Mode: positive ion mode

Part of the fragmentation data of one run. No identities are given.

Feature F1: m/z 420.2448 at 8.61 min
S, over 40%: 84.0445, 106.0666, 122.0602, 128.0592, 149.0985, 159.0913, 210.1326, 274.1477, 275.1503, 330.0396, 351.1352, 379.8961
M, 10 to 40%: 213.1382, 309.1263

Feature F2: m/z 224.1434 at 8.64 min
S, over 40%: 93.0704, 121.0655, 165.0558
M, 10 to 40%: 79.0546, 91.0533, 92.0570, 93.0804, 95.0493, 103.0545, 119.0483, 165.0758, 165.0859
W, up to 10%: 78.0587, 99.0052

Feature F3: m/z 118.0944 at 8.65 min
S, over 40%: 87.0118, 94.0127, 96.0332
M, 10 to 40%: 71.9132

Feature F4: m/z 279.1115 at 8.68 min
S, over 40%: 149.0210, 219.0597
M, 10 to 40%: 118.9783, 153.9560, 163.9800, 171.0369, 173.0526, 176.9781, 178.9980, 197.0111, 201.0458, 215.0231, 236.0353, 254.0054

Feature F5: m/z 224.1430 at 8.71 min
S, over 40%: 91.0547, 93.0700, 165.0529
M, 10 to 40%: 103.0542, 119.0495, 121.0654, 163.0757, 165.0712, 166.0518, 204.9461
W, up to 10%: 106.0286, 111.9849, 120.0533, 122.0691

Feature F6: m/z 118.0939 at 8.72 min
S, over 40%: 118.0972
M, 10 to 40%: 96.0347, 102.9476, 108.0002, 112.0464, 113.9618
W, up to 10%: 108.0352, 111.8877

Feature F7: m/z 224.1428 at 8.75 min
S, over 40%: 91.0548, 93.0698, 165.0507
M, 10 to 40%: 77.0396, 91.0640, 119.0505, 121.0645, 122.0559, 133.0421, 135.0420, 135.0573, 150.9671, 165.0774, 166.0581

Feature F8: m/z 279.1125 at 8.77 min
S, over 40%: 149.0223, 176.9841
M, 10 to 40%: 129.0703, 135.9469, 136.9493, 149.0444, 149.9850, 153.9595, 158.9747, 178.9995, 194.9960, 201.0452, 202.9961, 219.0565

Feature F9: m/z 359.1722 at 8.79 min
S, over 40%: 89.0374, 118.0831, 135.0536, 226.0927
M, 10 to 40%: 77.0356, 90.0522, 102.9709, 143.0314, 167.0673, 181.9104, 208.9883, 229.1413, 244.1114, 256.0574

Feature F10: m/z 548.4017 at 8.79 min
S, over 40%: 531.3389
M, 10 to 40%: 140.0737, 152.0600, 159.0455, 246.0838, 290.2094, 291.2165, 477.1049, 531.3132, 533.3412
W, up to 10%: 85.0284, 275.1777, 323.1236, 336.9305

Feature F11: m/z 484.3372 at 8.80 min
S, over 40%: 110.0717, 149.0229, 151.1120, 194.0485, 206.1235, 226.8968, 255.3035, 277.1289, 313.0954, 337.1693, 371.8061, 380.0036, 405.1487, 481.5087

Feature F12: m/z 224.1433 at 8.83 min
S, over 40%: 91.0552, 93.0697, 165.0551
M, 10 to 40%: 119.0535, 121.0644
W, up to 10%: 103.0541, 107.0494, 122.0412, 154.0333, 161.0752, 166.0589, 169.0637, 179.1214, 186.9036
